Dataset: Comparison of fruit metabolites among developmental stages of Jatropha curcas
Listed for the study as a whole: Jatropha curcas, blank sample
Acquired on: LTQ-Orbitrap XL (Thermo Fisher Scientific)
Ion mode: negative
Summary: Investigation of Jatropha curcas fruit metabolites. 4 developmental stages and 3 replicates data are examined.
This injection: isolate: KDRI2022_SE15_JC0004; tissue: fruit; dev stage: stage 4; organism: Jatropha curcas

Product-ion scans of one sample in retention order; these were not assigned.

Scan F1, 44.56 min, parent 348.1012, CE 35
VERY STRONG (50-100%): 207.074 / 304.034

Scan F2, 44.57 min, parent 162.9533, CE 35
VERY STRONG (50-100%): 124.903 / 127.036 | WEAK (0-5%): 144.903

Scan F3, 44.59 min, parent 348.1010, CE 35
VERY STRONG (50-100%): 207.054 / 304.071

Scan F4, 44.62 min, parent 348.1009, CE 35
VERY STRONG (50-100%): 207.042 / 304.046

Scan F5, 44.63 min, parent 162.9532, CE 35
VERY STRONG (50-100%): 125.019 / 127.063 | MEDIUM (5-20%): 145.036 | WEAK (0-5%): 133.090

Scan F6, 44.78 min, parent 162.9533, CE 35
VERY STRONG (50-100%): 124.944 / 127.024 | MEDIUM (5-20%): 145.186 | WEAK (0-5%): 134.172

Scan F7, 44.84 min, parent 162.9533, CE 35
VERY STRONG (50-100%): 125.086 / 126.982 | MEDIUM (5-20%): 119.065

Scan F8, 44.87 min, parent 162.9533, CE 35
VERY STRONG (50-100%): 125.037 / 127.063 | WEAK (0-5%): 113.072

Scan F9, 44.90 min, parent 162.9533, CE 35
VERY STRONG (50-100%): 125.015 / 127.045 | STRONG (20-50%): 119.085 | WEAK (0-5%): 92.968

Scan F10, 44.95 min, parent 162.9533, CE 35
VERY STRONG (50-100%): 125.096 / 127.049 | MEDIUM (5-20%): 135.152 | WEAK (0-5%): 118.988 / 143.053

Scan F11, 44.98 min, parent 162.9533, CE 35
VERY STRONG (50-100%): 125.040 / 127.018 | WEAK (0-5%): 122.066

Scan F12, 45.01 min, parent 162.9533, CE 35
VERY STRONG (50-100%): 125.018 / 126.983 | MEDIUM (5-20%): 134.998 | WEAK (0-5%): 117.132
